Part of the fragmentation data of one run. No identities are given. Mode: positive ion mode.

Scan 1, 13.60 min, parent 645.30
221.1766 (18), 353.3932 (41), 429.1511 (53), 511.1169 (38), 529.1740 (70), 535.1561 (21), 576.5624 (19), 592.2258 (57), 599.1755 (56), 600.9876 (19), 608.5323 (19), 627.1658 (70), 628.3916 (19), 635.6995 (100)

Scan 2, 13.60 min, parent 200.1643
94.9787 (12), 113.9328 (21), 130.0331 (8), 137.9377 (5), 151.1804 (8), 154.9231 (14), 156.1000 (34), 158.8185 (47), 159.9823 (68), 183.0183 (100), 183.9745 (4)

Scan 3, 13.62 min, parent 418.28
267.2307 (32), 284.1725 (13), 320.1974 (75), 338.1587 (21), 347.2590 (21), 351.0693 (23), 355.2583 (14), 365.1869 (58), 376.8677 (9), 379.4491 (14), 383.3316 (100), 399.9506 (97), 400.8827 (40), 401.4114 (39)

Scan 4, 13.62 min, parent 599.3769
176.9133 (9), 199.1185 (9), 221.0298 (14), 353.1884 (26), 427.0293 (9), 522.9983 (9), 534.5845 (14), 542.3450 (20), 562.8307 (24), 569.2885 (14), 580.3105 (20), 582.2440 (100), 589.2511 (10), 591.0816 (23)

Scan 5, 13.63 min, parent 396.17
149.0806 (18), 188.2012 (29), 263.1118 (29), 298.0976 (19), 314.1309 (19), 316.0827 (13), 318.2233 (26), 338.0770 (20), 342.8954 (60), 351.0966 (12), 361.3629 (24), 376.2517 (14), 378.2157 (100), 379.2156 (33)

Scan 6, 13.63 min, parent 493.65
175.2001 (6), 264.8378 (7), 444.1301 (5), 448.3081 (11), 475.2413 (16), 476.3665 (15), 482.1383 (100), 482.6674 (11)

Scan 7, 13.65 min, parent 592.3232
184.0553 (11), 282.9055 (4), 316.8801 (4), 458.1688 (10), 459.3195 (7), 476.1785 (62), 477.1902 (59), 498.7106 (5), 535.8052 (9), 539.4161 (17), 556.3422 (22), 557.1896 (55), 574.3351 (96), 575.3090 (100)

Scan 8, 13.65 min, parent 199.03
68.9868 (42), 78.8906 (29), 80.9416 (45), 82.8906 (82), 92.9554 (44), 94.9929 (38), 96.9930 (81), 106.9807 (47), 110.9606 (36), 113.9640 (35), 120.9697 (42), 128.0463 (36), 157.9082 (100), 181.0546 (33)

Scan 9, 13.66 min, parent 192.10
118.9527 (9), 119.9353 (16), 146.0155 (13), 147.9785 (8), 149.8312 (6), 150.9672 (18), 164.0954 (100), 171.0866 (5)

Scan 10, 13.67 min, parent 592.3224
183.9676 (12), 458.4005 (4), 476.1712 (46), 516.3949 (5), 525.1400 (14), 538.3002 (10), 553.5752 (6), 554.2419 (5), 556.3640 (28), 574.2558 (100), 582.5301 (5), 583.4598 (5)

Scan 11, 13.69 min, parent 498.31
187.9906 (8), 198.9891 (7), 295.3290 (14), 303.2401 (9), 339.8301 (15), 369.0427 (12), 421.0971 (10), 451.9031 (13), 452.9698 (37), 465.9003 (8), 480.2655 (8), 486.9143 (100), 488.8013 (8), 489.4748 (16)

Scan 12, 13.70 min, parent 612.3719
282.1717 (6), 287.0645 (9), 376.9966 (30), 379.4355 (11), 496.2320 (51), 497.3151 (5), 536.2015 (4), 576.1000 (26), 577.2849 (8), 593.9062 (17), 594.4127 (100), 595.3737 (25)

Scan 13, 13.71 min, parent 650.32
318.7086 (16), 323.2404 (42), 373.8376 (22), 480.9235 (25), 516.4205 (40), 519.0538 (35), 536.7943 (16), 582.1461 (32), 596.1151 (20), 612.8123 (62), 619.9760 (39), 622.9249 (45), 630.2016 (33), 632.3958 (100)

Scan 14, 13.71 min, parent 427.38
129.0875 (31), 134.9595 (7), 141.0161 (5), 251.1633 (7), 268.9706 (100), 275.3046 (7), 287.1744 (28), 353.2789 (9), 364.0898 (5), 370.1486 (6), 377.3713 (5), 386.2187 (6), 409.0471 (8)

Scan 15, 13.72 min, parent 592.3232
184.0854 (24), 286.0322 (10), 478.2138 (17), 481.0769 (8), 518.1906 (16), 539.3411 (7), 540.2297 (19), 549.1688 (19), 557.9100 (13), 558.4833 (44), 575.1293 (21), 576.2269 (100), 577.0782 (29), 585.2478 (8)

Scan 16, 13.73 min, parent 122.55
93.0050 (52), 95.1196 (44), 105.9504 (100), 112.9928 (61)

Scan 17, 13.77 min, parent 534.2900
361.7863 (6), 388.9815 (5), 410.0583 (7), 481.1974 (26), 498.3249 (8), 499.1073 (10), 503.2197 (6), 515.9148 (9), 516.5958 (24), 525.2232 (100)

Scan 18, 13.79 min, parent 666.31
212.8058 (33), 467.0581 (20), 539.3149 (26), 546.2032 (17), 560.8134 (20), 568.3522 (100), 586.3632 (48), 592.2020 (25), 608.4562 (20), 617.9016 (34), 619.8339 (21), 621.5387 (18), 648.7375 (43), 656.9984 (37)

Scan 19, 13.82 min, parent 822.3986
458.8804 (13), 577.9601 (11), 588.6941 (8), 592.2347 (5), 606.0182 (100), 606.6434 (5), 804.0383 (24), 804.6255 (4)

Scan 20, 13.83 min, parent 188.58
145.9142 (6), 146.8442 (6), 147.8412 (34), 160.0731 (5), 167.9180 (100), 170.1369 (12), 170.9787 (10)

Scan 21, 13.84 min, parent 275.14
215.1959 (10), 234.0093 (5), 247.0063 (6), 254.1990 (5), 257.1276 (100), 258.1838 (18)

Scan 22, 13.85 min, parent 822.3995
459.1593 (7), 459.8086 (4), 578.0305 (5), 579.1121 (18), 606.2192 (31), 607.2076 (100), 628.7495 (5), 690.8442 (6), 704.2977 (8), 805.2649 (10)

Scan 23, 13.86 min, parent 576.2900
271.0028 (9), 325.0577 (7), 399.2701 (22), 417.2397 (22), 435.1628 (8), 442.2263 (93), 460.0688 (26), 482.1977 (34), 516.7203 (8), 522.1838 (39), 540.1581 (47), 545.3683 (10), 558.0664 (100), 567.5734 (13)

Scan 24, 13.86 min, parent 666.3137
305.1327 (19), 329.2571 (56), 339.0253 (34), 358.9243 (94), 397.3066 (16), 425.9167 (7), 483.1201 (33), 502.5302 (79), 548.9625 (31), 574.0834 (5), 587.1192 (29), 621.2397 (61), 623.0707 (83), 649.2124 (100)

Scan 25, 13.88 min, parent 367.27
117.0035 (29), 174.9940 (100), 193.0713 (19), 233.1030 (29), 238.9098 (5), 251.1102 (29), 278.1767 (9), 290.8855 (6), 320.9053 (9), 322.3197 (5), 331.1284 (8), 344.2675 (4), 347.8658 (10), 349.0686 (31)

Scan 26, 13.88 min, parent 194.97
135.0824 (16), 152.9452 (5), 153.8328 (100), 166.1259 (4), 176.8718 (10)

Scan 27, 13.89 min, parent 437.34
376.7949 (4), 378.0403 (5), 390.6896 (17), 391.9255 (100), 395.0903 (8), 418.8869 (16), 420.2004 (10), 425.0607 (10)

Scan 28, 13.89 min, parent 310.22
209.2075 (8), 263.0175 (4), 268.8242 (24), 273.9306 (7), 282.1693 (7), 292.1565 (17), 293.0539 (100), 300.7605 (9)

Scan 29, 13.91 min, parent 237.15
121.0070 (5), 131.0350 (5), 135.0359 (7), 149.0441 (5), 159.0589 (100), 161.1079 (7), 163.0454 (9), 173.1159 (8), 177.1244 (31), 181.0193 (33), 191.0133 (4), 200.9684 (6), 219.0352 (35)

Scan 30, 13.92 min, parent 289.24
174.9715 (14), 207.1450 (15), 210.9960 (11), 217.1160 (15), 221.0450 (17), 229.1875 (26), 233.0804 (24), 243.0268 (24), 244.2740 (23), 247.1114 (20), 247.8644 (36), 266.1455 (22), 269.1664 (14), 271.0523 (100)

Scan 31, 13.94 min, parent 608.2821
293.1485 (18), 355.1525 (6), 373.3382 (24), 391.1541 (23), 401.2151 (4), 408.9636 (4), 474.1219 (54), 492.1364 (56), 553.6570 (4), 554.1735 (9), 571.7846 (21), 572.3055 (42), 590.1710 (100)

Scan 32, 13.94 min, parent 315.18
142.0410 (5), 184.9647 (10), 197.0632 (14), 203.1074 (15), 207.2519 (10), 215.1515 (10), 231.0830 (9), 233.2576 (9), 241.1802 (67), 251.0470 (7), 255.1662 (100), 259.0995 (20), 297.0244 (86), 297.6843 (11)

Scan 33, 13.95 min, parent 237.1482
136.0432 (7), 159.0843 (19), 160.0534 (100), 163.9686 (10), 174.1609 (6), 177.1252 (6), 178.0723 (46), 181.1101 (8), 182.0285 (21), 192.0987 (7), 193.2150 (6), 202.0823 (11), 210.1972 (9), 220.1214 (41)

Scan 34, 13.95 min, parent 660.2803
394.9167 (7), 418.0511 (19), 462.1104 (21), 530.0000 (9), 531.0261 (27), 597.5778 (63), 615.1869 (78), 624.5000 (16), 633.5387 (50), 642.8461 (80), 644.3881 (100)

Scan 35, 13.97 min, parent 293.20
100.9352 (100), 237.0991 (11), 247.0786 (6), 252.0914 (6), 275.1902 (22)

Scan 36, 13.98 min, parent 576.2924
400.1571 (66), 417.2892 (29), 418.3597 (36), 442.1703 (39), 443.1857 (100), 461.1161 (56), 522.1024 (29), 523.1865 (43), 540.0927 (28), 541.1826 (86), 558.1796 (85), 558.7991 (52), 559.3070 (88), 568.4994 (38)

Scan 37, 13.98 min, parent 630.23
414.9625 (12), 431.4436 (67), 449.1530 (29), 491.0667 (49), 525.1304 (15), 529.1353 (90), 532.3239 (43), 541.5403 (19), 570.4226 (23), 571.3670 (29), 586.0797 (20), 588.6643 (27), 606.8168 (31), 612.5760 (100)

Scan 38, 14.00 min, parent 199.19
68.9579 (5), 69.9559 (5), 82.9860 (6), 96.0625 (5), 96.9239 (6), 97.9808 (9), 107.9628 (5), 110.9246 (9), 112.0401 (5), 121.9625 (6), 157.9264 (100), 163.0299 (5), 180.9540 (26), 181.8912 (5)

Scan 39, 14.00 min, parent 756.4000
325.0275 (16), 457.2906 (19), 467.4510 (22), 594.2760 (17), 610.2289 (55), 710.2418 (35), 721.2500 (4), 737.9497 (60), 738.9906 (100), 739.5693 (70)

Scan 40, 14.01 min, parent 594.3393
184.0298 (32), 250.9043 (8), 476.2857 (32), 477.1303 (16), 478.1976 (29), 514.3577 (14), 540.4868 (8), 541.4034 (24), 558.3000 (21), 559.2155 (31), 574.2366 (16), 576.1570 (50), 576.6954 (10), 577.3010 (100)

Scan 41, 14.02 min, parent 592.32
184.1015 (12), 221.0716 (18), 451.8912 (15), 475.7744 (13), 476.3537 (32), 480.2722 (7), 484.3095 (10), 501.1469 (8), 507.8289 (9), 533.3929 (16), 538.3517 (7), 556.2346 (30), 574.1789 (100), 583.2095 (10)

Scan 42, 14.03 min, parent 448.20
153.0656 (35), 164.8684 (15), 225.2058 (9), 273.1923 (22), 361.2023 (15), 368.0509 (100), 411.2535 (21), 413.3595 (16), 416.2931 (8), 425.3923 (48), 429.3760 (47), 430.0030 (27), 431.3686 (11), 439.7410 (14)

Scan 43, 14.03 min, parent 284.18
133.1484 (6), 190.0996 (5), 239.0097 (100), 243.0148 (6), 266.2828 (10)

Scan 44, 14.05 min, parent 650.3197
220.1660 (23), 233.9969 (45), 332.3536 (56), 398.1288 (14), 405.2088 (63), 461.2395 (85), 542.0265 (18), 552.1888 (30), 570.5834 (5), 583.1268 (71), 591.0000 (7), 632.3483 (66), 633.2456 (45), 644.0508 (100)

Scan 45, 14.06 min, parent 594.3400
184.0171 (46), 283.0237 (16), 397.4264 (16), 457.9655 (32), 476.1467 (34), 532.2355 (25), 540.3694 (87), 541.2213 (37), 548.1220 (19), 558.3734 (100), 562.1689 (29), 575.5809 (42), 576.3413 (72), 577.2571 (22)

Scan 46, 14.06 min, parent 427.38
129.0509 (46), 269.0896 (100), 287.0939 (30), 301.2291 (11), 314.8231 (6), 327.3256 (7), 363.8907 (6), 368.8167 (5), 381.0824 (11), 382.0254 (10), 390.9246 (15), 401.3844 (5), 409.2650 (13), 415.3047 (14)

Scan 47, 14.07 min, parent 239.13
125.0760 (7), 137.0600 (29), 153.1417 (10), 162.9885 (10), 177.0632 (6), 179.0001 (16), 180.8956 (5), 189.0451 (13), 193.1513 (10), 196.9539 (21), 197.9732 (12), 203.0011 (20), 211.0797 (10), 221.0224 (100)

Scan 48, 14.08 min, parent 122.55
79.0833 (11), 81.0004 (100), 93.9499 (31), 95.0087 (50)

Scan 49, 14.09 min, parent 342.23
197.1763 (12), 210.9205 (16), 219.0140 (8), 225.2628 (7), 229.1686 (7), 236.9665 (7), 248.3111 (6), 248.9850 (22), 253.1387 (11), 271.1544 (50), 289.0323 (100), 306.9481 (45), 324.1277 (9), 325.1805 (19)

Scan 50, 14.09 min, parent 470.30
183.9876 (6), 215.2224 (11), 435.1063 (44), 453.0011 (100), 453.5319 (4)

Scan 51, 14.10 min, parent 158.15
101.9729 (13), 106.8588 (22), 116.8853 (100)

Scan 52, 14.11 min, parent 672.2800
417.3174 (23), 527.0000 (4), 554.9740 (26), 583.7799 (16), 612.8622 (22), 622.1572 (22), 635.9468 (100), 654.4022 (60)

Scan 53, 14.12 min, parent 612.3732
356.9195 (7), 495.9747 (14), 496.5687 (14), 558.3952 (15), 559.4824 (9), 575.9672 (11), 576.4995 (15), 579.4644 (18), 590.8160 (7), 594.3539 (100), 595.1666 (5), 595.8429 (10)

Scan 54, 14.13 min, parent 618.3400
184.0788 (10), 375.2289 (24), 488.2406 (15), 542.1960 (21), 582.2462 (21), 587.0116 (5), 600.1943 (100), 600.8185 (8)

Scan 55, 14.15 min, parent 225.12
125.0124 (68), 143.0688 (41), 148.9692 (31), 164.9093 (29), 166.1320 (21), 169.0804 (22), 175.1854 (23), 181.0492 (20), 183.1144 (21), 184.0268 (60), 189.1398 (17), 197.2002 (20), 204.2295 (40), 207.1046 (100)

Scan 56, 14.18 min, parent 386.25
199.1730 (36), 263.1990 (93), 279.2247 (31), 297.1609 (30), 305.1354 (29), 315.2687 (25), 317.9242 (24), 323.0560 (36), 333.3195 (39), 339.9120 (43), 344.9083 (28), 350.0243 (50), 350.7769 (39), 368.0098 (100)

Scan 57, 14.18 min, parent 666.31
230.0985 (18), 360.3088 (24), 422.3901 (19), 459.1769 (35), 470.3638 (40), 564.7057 (14), 581.1174 (15), 586.2937 (15), 587.7630 (100), 607.2064 (25), 612.1965 (53), 616.5408 (62), 638.1158 (70), 647.6006 (66)

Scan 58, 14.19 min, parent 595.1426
287.2005 (59), 288.1537 (100), 291.0863 (46), 309.0036 (11), 317.6764 (19), 320.3961 (31), 446.1941 (21), 476.6611 (12), 559.4139 (14), 560.3623 (55), 571.4012 (10), 577.3249 (26), 578.0659 (61), 579.4259 (31)

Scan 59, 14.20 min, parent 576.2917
289.1913 (4), 325.1003 (6), 342.8978 (4), 399.1522 (9), 402.0754 (6), 424.3744 (5), 442.1470 (100), 460.1309 (11), 504.1276 (5), 512.3969 (5), 522.2264 (31), 540.1400 (66), 557.2994 (6), 558.2143 (70)

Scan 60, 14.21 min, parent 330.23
125.0609 (42), 192.9401 (11), 224.9808 (100), 227.1077 (6), 245.2111 (59), 246.1848 (9), 248.9691 (7), 263.1537 (30), 270.2157 (31), 272.9026 (5), 277.0969 (37), 295.0219 (62), 312.0400 (30), 312.9024 (28)

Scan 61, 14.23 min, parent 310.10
188.8753 (4), 208.2337 (6), 210.2208 (5), 246.0626 (6), 263.9031 (100), 269.1452 (20), 271.9525 (6), 274.1355 (11), 291.2889 (12), 292.0338 (12), 293.0876 (17)

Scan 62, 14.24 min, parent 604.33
486.0875 (71), 550.2603 (14), 568.2392 (43), 586.1796 (100)

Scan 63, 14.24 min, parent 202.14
112.0741 (5), 129.8508 (11), 142.1193 (36), 156.1300 (6), 158.0845 (6), 160.9193 (9), 161.9421 (5), 170.1546 (12), 184.0469 (9), 185.0730 (100)

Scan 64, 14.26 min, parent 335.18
148.9300 (7), 193.0118 (19), 205.1181 (8), 247.0706 (24), 265.1829 (17), 289.2401 (4), 293.1241 (100), 303.1950 (9), 305.2978 (12), 317.0436 (32)

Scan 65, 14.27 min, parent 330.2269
124.8665 (13), 126.1173 (49), 185.0957 (12), 225.1313 (65), 225.8415 (18), 227.2325 (13), 264.1739 (22), 270.8459 (14), 278.2925 (15), 285.0568 (17), 294.9361 (23), 296.1667 (24), 312.7064 (17), 313.3203 (100)

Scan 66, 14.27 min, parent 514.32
215.1891 (17), 391.3371 (5), 479.2146 (86), 496.2328 (7), 497.0479 (100), 505.1584 (8)

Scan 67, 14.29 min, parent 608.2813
373.3336 (6), 453.1872 (7), 471.1819 (4), 474.0966 (58), 492.0474 (62), 553.8716 (9), 554.3773 (9), 572.1469 (78), 590.0801 (100)

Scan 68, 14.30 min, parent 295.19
161.2018 (6), 175.1804 (10), 185.0176 (16), 203.0690 (11), 213.0981 (19), 226.9934 (15), 234.9634 (9), 237.1682 (10), 241.0165 (5), 245.1799 (42), 254.2207 (14), 259.1772 (14), 263.1120 (46), 277.1801 (100)

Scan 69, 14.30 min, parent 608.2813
300.2216 (8), 448.1114 (14), 453.0746 (8), 454.5107 (23), 471.3344 (8), 475.0984 (16), 492.2585 (12), 537.0839 (9), 555.2746 (14), 572.3873 (19), 573.2656 (44), 590.4012 (10), 591.1137 (100), 592.4892 (16)

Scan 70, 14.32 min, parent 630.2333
287.2960 (43), 493.3646 (16), 511.1505 (95), 514.2465 (52), 541.4008 (26), 547.6721 (19), 549.2641 (16), 559.1379 (42), 569.4482 (11), 575.8699 (19), 593.8660 (13), 609.9505 (74), 612.1791 (100), 620.7502 (43)

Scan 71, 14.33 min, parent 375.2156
163.1272 (8), 223.0936 (22), 293.2480 (13), 294.2032 (6), 311.3813 (11), 339.0739 (15), 357.0995 (100), 357.9292 (5)

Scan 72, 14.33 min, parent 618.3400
184.0288 (57), 414.8402 (7), 427.1371 (15), 463.3269 (8), 484.8970 (7), 485.5502 (9), 502.2802 (30), 503.3483 (78), 582.2983 (27), 583.2096 (80), 584.6954 (20), 600.2187 (59), 600.7485 (26), 601.2805 (100)

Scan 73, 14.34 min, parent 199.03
68.9318 (43), 80.9141 (52), 82.9428 (100), 92.9061 (36), 94.8772 (43), 96.9422 (80), 99.9437 (29), 106.9804 (57), 110.9312 (27), 114.0193 (33), 120.9980 (52), 127.9445 (32), 157.9074 (89), 181.0679 (42)

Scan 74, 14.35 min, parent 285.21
109.0230 (9), 126.9847 (95), 140.8302 (4), 239.1343 (10), 240.1580 (13), 243.0579 (4), 243.8797 (15), 247.1686 (17), 267.0221 (100), 269.1435 (11), 272.9231 (8), 276.0523 (12), 276.8427 (5)

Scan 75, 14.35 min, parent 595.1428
287.0630 (100), 308.9333 (6), 329.2168 (14), 476.2961 (11), 558.2047 (17), 558.9954 (6), 559.5637 (6), 576.4973 (16), 577.1565 (7)

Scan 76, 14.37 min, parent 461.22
335.0831 (100), 336.2859 (20), 415.1485 (9)

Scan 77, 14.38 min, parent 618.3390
185.0973 (21), 471.9333 (33), 503.2289 (63), 504.2390 (50), 524.9257 (17), 544.9611 (31), 553.3254 (18), 556.5859 (17), 565.3008 (26), 573.8702 (19), 583.2733 (53), 584.2467 (59), 601.4306 (39), 602.3165 (100)

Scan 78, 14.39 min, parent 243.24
139.0931 (7), 183.1258 (10), 183.9531 (6), 197.1220 (6), 198.1657 (100), 199.0956 (5), 200.0901 (6), 201.2070 (9), 202.9192 (4), 225.0846 (28), 226.0058 (17)

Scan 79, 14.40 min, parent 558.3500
215.0954 (19), 479.2707 (5), 523.2182 (100), 540.7039 (7), 541.3063 (64)

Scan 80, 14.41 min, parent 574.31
184.0697 (28), 476.1941 (6), 538.3189 (13), 539.0549 (4), 556.1959 (100)

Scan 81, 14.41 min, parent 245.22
117.0076 (7), 130.9560 (8), 181.1115 (5), 185.1219 (13), 198.9493 (25), 200.1065 (100), 209.0930 (23), 227.1042 (54)

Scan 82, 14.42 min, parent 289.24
145.0582 (21), 169.0101 (19), 181.0260 (33), 195.0049 (19), 213.0875 (49), 215.1837 (16), 243.0343 (48), 245.8363 (17), 247.9049 (43), 253.0231 (25), 260.7758 (36), 265.7927 (16), 271.3078 (100), 275.0940 (36)

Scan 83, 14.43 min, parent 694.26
498.1736 (16), 596.1859 (100), 613.8385 (6), 614.3511 (51), 675.9232 (5)

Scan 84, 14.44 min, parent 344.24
190.1414 (5), 199.0287 (7), 211.1160 (9), 215.0629 (13), 233.0724 (29), 237.2440 (43), 251.0139 (60), 255.1540 (35), 269.0209 (6), 273.2203 (74), 291.2542 (100), 309.0504 (29), 326.2661 (27), 326.9969 (14)

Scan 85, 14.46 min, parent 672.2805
257.2303 (20), 356.9555 (5), 560.9834 (47), 571.5381 (8), 574.2312 (57), 582.2038 (6), 592.4322 (24), 622.4102 (20), 625.9429 (10), 627.6359 (64), 636.0139 (27), 651.1089 (100), 653.9647 (40), 655.2357 (29)

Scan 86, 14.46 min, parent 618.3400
184.1031 (15), 462.0922 (4), 502.3347 (31), 521.9072 (11), 542.1378 (16), 542.6386 (12), 553.4031 (10), 564.3599 (10), 569.0950 (15), 581.6663 (11), 582.3433 (34), 583.0624 (7), 585.9735 (7), 600.3278 (100)

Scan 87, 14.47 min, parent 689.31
209.0000 (6), 400.0342 (9), 440.2242 (45), 459.3075 (100), 496.4500 (42), 567.1711 (33), 590.9617 (20), 600.0301 (54), 601.3195 (33), 608.3811 (12), 620.5834 (7), 653.1676 (85)

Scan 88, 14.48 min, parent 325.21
268.1207 (34), 269.1523 (100), 306.9996 (11), 325.2148 (9)

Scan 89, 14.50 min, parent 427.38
128.9558 (26), 250.8883 (5), 259.2018 (6), 268.9708 (100), 287.1462 (35), 301.2501 (9), 368.9077 (7), 383.7599 (14), 385.9709 (4), 389.2139 (7), 409.0924 (10)

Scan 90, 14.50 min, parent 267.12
98.9314 (39), 120.8755 (24), 155.0175 (23), 175.0812 (40), 193.0991 (42), 205.1841 (15), 212.9638 (10), 220.0764 (21), 220.9446 (61), 225.1825 (45), 225.9125 (66), 245.8871 (16), 249.1991 (100), 258.3245 (11)

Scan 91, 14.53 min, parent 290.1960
167.9898 (10), 176.0319 (9), 202.1821 (13), 233.1727 (13), 235.9757 (18), 244.1741 (15), 245.0492 (89), 246.2416 (14), 248.0958 (13), 248.8264 (57), 263.8649 (11), 267.1291 (29), 272.1069 (27), 273.2241 (100)

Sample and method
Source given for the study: sea water
MS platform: TSQ Vantage (Thermo Scientific)
This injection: setting: coastal bay, surface water; material: surface seawater; method: reverse phase LC, TSQ Vantage SRM, ESI
Project: MetaboLights MTBLS293 - GNPS Metabolites from surface seawater collected in Narragansett Bay
Tags: sea water
